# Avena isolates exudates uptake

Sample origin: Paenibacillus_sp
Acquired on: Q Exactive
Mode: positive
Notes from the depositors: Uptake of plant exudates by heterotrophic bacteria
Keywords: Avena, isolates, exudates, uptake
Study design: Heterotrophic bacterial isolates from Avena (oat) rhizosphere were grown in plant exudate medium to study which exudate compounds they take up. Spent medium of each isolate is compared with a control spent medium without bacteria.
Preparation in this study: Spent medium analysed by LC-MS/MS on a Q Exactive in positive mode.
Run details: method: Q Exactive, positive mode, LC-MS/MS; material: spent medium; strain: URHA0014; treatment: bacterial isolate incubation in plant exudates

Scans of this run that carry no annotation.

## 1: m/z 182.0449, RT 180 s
92.051 ... 2
95.014 ... 3
100.051 ... 7
108.045 ... 10
110.061 ... 9
136.040 ... 21
136.076 ... 2
154.051 ... 31
163.051 ... 8
164.035 ... 46
165.066 ... 2
182.046 ... 100

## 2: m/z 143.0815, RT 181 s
55.055 ... 1
58.066 ... 1
60.046 ... 6
61.041 ... 1
68.051 ... 1
70.066 ... 1
72.082 ... 13
82.066 ... 1
83.086 ... 3
84.045 ... 1
84.081 ... 1
96.082 ... 5
97.077 ... 2
97.102 ... 1
98.061 ... 1
101.072 ... 1
125.097 ... 1
143.082 ... 100

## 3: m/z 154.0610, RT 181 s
68.014 ... 9
83.061 ... 15
85.041 ... 100
95.061 ... 14
99.056 ... 35
109.040 ... 12
109.077 ... 5
111.056 ... 17
112.051 ... 85
113.035 ... 4
126.067 ... 22
135.064 ... 11
136.040 ... 10
154.061 ... 42

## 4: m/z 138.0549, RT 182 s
96.045 ... 8
109.077 ... 7
110.061 ... 18
111.045 ... 12
120.045 ... 100
138.056 ... 32

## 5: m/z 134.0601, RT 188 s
67.055 ... 3
71.050 ... 3
72.082 ... 3
74.061 ... 3
79.055 ... 14
91.055 ... 19
92.072 ... 4
93.071 ... 3
104.051 ... 3
106.066 ... 32
107.050 ... 4
116.050 ... 6
116.071 ... 5
134.061 ... 100

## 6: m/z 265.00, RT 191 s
223.978 ... 43
241.988 ... 100
256.004 ... 28

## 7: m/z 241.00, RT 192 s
52.918 ... 9
71.017 ... 9
73.029 ... 12
111.000 ... 8
126.021 ... 10
213.993 ... 100
223.977 ... 42
232.004 ... 57

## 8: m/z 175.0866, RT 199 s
59.050 ... 5
87.045 ... 9
94.066 ... 5
98.985 ... 41
130.066 ... 43
132.045 ... 63
152.094 ... 5
157.076 ... 37
158.061 ... 100
175.088 ... 60

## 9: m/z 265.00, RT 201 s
223.978 ... 43
241.988 ... 100
256.004 ... 30

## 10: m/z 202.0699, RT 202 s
70.046 ... 2
71.983 ... 2
74.061 ... 2
120.066 ... 3
142.160 ... 2
157.049 ... 2
174.056 ... 2
202.071 ... 100

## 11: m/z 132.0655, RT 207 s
60.046 ... 100
72.045 ... 5
73.029 ... 14
86.061 ... 7
86.097 ... 4
114.056 ... 8
132.066 ... 41

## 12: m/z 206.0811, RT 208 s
57.071 ... 5
69.035 ... 12
87.045 ... 4
107.050 ... 7
116.054 ... 32
120.045 ... 41
121.029 ... 6
133.065 ... 11
138.056 ... 18
148.076 ... 16
149.024 ... 79
150.027 ... 12
160.076 ... 5
161.060 ... 55
178.087 ... 3
188.071 ... 4
206.082 ... 100

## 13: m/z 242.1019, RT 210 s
58.030 ... 10
60.046 ... 100
76.040 ... 52
77.108 ... 7
85.111 ... 6
90.056 ... 11
96.936 ... 6
106.051 ... 10
107.050 ... 15
161.061 ... 8
169.101 ... 7
179.082 ... 16
213.994 ... 8
224.092 ... 29
224.129 ... 7
242.103 ... 66

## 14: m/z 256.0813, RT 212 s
148.040 ... 3
174.149 ... 3
178.054 ... 3
190.051 ... 5
196.061 ... 20
220.062 ... 4
238.072 ... 5
256.083 ... 100

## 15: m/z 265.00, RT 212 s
223.978 ... 48
241.988 ... 100
256.004 ... 39

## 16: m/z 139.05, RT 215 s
83.087 ... 5
121.040 ... 100
121.077 ... 26
139.051 ... 32

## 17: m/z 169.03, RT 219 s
55.000 ... 5
111.045 ... 7
123.081 ... 8
137.036 ... 10
152.007 ... 100

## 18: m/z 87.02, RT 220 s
69.993 ... 100
70.066 ... 29
87.020 ... 51

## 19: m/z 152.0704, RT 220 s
58.066 ... 12
59.074 ... 22
89.061 ... 4
134.061 ... 100
152.071 ... 100

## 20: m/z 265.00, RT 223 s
134.061 ... 5
223.978 ... 40
241.988 ... 100
256.004 ... 34

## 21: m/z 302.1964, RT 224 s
62.061 ... 3
81.071 ... 2
102.092 ... 51
123.117 ... 12
302.197 ... 100

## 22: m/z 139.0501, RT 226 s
121.040 ... 100
122.044 ... 4
139.051 ... 41

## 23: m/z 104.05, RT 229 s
61.041 ... 100
104.047 ... 10

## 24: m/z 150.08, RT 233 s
65.006 ... 1
65.040 ... 1
89.060 ... 1
105.035 ... 1
121.029 ... 4
122.032 ... 2
133.052 ... 6
150.078 ... 100

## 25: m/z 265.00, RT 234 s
223.978 ... 38
241.988 ... 100
256.004 ... 34

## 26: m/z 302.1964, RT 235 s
62.061 ... 3
102.092 ... 51
123.118 ... 12
302.197 ... 100

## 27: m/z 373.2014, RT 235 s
107.087 ... 6
145.102 ... 12
207.102 ... 8
211.112 ... 7
257.119 ... 8
309.187 ... 10
310.186 ... 6
311.165 ... 10
327.196 ... 20
337.182 ... 31
355.193 ... 100
373.199 ... 94

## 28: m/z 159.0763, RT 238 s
60.046 ... 5
67.964 ... 3
69.034 ... 4
69.046 ... 7
72.045 ... 3
81.046 ... 12
84.045 ... 4
86.061 ... 3
87.045 ... 5
93.046 ... 54
95.061 ... 7
96.045 ... 20
97.041 ... 4
99.056 ... 3
114.056 ... 26
123.056 ... 69
132.066 ... 44
141.066 ... 58
159.077 ... 100

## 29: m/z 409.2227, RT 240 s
61.908 ... 3
70.045 ... 3
99.045 ... 3
123.081 ... 4
124.008 ... 3
125.060 ... 5
127.076 ... 4
129.055 ... 4
153.055 ... 4
159.117 ... 12
175.148 ... 5
201.129 ... 7
203.145 ... 4
290.134 ... 4
309.186 ... 6
327.196 ... 6
337.181 ... 15
355.192 ... 32
373.202 ... 46
391.213 ... 42
392.218 ... 5
409.224 ... 100

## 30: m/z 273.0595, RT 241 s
58.066 ... 29
123.118 ... 7
159.028 ... 100
273.060 ... 94

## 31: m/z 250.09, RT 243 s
98.985 ... 12
135.056 ... 4
137.046 ... 100
232.084 ... 32
241.988 ... 10

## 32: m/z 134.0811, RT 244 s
56.051 ... 16
74.061 ... 100
88.040 ... 5
98.097 ... 8
116.071 ... 5
134.082 ... 13

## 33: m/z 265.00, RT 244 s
223.978 ... 41
241.988 ... 100
256.004 ... 36

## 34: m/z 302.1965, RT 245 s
62.061 ... 3
102.092 ... 52
123.118 ... 12
302.197 ... 100

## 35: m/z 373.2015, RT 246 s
145.102 ... 8
201.128 ... 5
207.102 ... 8
219.102 ... 4
257.119 ... 4
295.170 ... 5
309.186 ... 17
311.164 ... 4
319.170 ... 6
327.197 ... 12
337.182 ... 28
355.192 ... 100
356.195 ... 7
373.201 ... 73

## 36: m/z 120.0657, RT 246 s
60.046 ... 100
102.056 ... 18
120.066 ... 6

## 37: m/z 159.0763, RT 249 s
60.046 ... 16
93.046 ... 14
114.056 ... 9
123.056 ... 17
132.066 ... 100
141.066 ... 11
159.077 ... 22

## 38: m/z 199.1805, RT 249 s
69.071 ... 19
74.097 ... 100
100.077 ... 35
111.118 ... 26
199.182 ... 82

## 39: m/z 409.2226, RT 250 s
63.973 ... 3
95.087 ... 4
98.983 ... 3
101.061 ... 4
129.055 ... 5
145.101 ... 4
159.117 ... 5
171.066 ... 4
175.149 ... 3
185.133 ... 5
186.134 ... 3
197.957 ... 4
201.128 ... 18
201.791 ... 3
203.144 ... 7
227.144 ... 3
309.187 ... 6
337.180 ... 14
345.698 ... 3
350.220 ... 3
355.192 ... 36
373.202 ... 42
374.202 ... 4
391.214 ... 51
409.224 ... 100

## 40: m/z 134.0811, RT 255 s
56.051 ... 16
74.061 ... 100
88.040 ... 5
116.071 ... 4
134.082 ... 14

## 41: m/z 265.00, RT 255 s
223.978 ... 42
241.988 ... 100
256.004 ... 29

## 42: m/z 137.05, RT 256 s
95.086 ... 2
96.045 ... 3
96.877 ... 1
110.097 ... 1
137.046 ... 100

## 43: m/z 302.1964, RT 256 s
62.061 ... 3
102.092 ... 50
123.117 ... 10
302.197 ... 100

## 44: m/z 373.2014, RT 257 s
145.102 ... 21
157.102 ... 5
207.103 ... 15
212.824 ... 4
227.145 ... 4
255.858 ... 4
257.118 ... 8
282.282 ... 4
292.928 ... 4
293.154 ... 5
309.186 ... 15
311.163 ... 5
313.179 ... 4
327.197 ... 15
337.180 ... 35
355.192 ... 100
356.194 ... 6
373.201 ... 80

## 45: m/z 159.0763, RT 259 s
60.045 ... 24
71.050 ... 5
97.077 ... 6
132.066 ... 100
141.066 ... 10
159.078 ... 16

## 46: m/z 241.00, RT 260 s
56.900 ... 7
59.913 ... 6
60.046 ... 7
73.030 ... 8
112.087 ... 7
168.070 ... 12
213.993 ... 100
223.977 ... 58
232.004 ... 79

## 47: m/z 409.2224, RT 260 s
82.100 ... 4
97.066 ... 3
107.087 ... 4
129.055 ... 5
145.102 ... 5
159.118 ... 6
171.066 ... 4
173.135 ... 4
185.133 ... 7
201.128 ... 7
263.749 ... 3
309.184 ... 4
328.314 ... 4
337.182 ... 7
345.207 ... 6
355.191 ... 28
373.203 ... 32
391.214 ... 36
409.224 ... 100

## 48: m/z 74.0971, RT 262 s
56.051 ... 48
74.097 ... 100

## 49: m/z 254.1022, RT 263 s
59.050 ... 4
60.045 ... 27
69.035 ... 5
87.045 ... 8
89.061 ... 27
89.873 ... 4
98.985 ... 29
103.040 ... 42
118.051 ... 16
121.086 ... 9
131.071 ... 7
132.066 ... 100
133.087 ... 24
145.065 ... 9
147.045 ... 4
161.060 ... 17
173.060 ... 63
191.071 ... 10
201.999 ... 4
207.124 ... 5
208.099 ... 4
218.082 ... 68
254.104 ... 20

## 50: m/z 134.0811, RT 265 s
56.051 ... 15
74.061 ... 100
88.040 ... 5
116.071 ... 4
134.082 ... 13

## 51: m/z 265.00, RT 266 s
223.978 ... 35
241.988 ... 100
256.004 ... 31
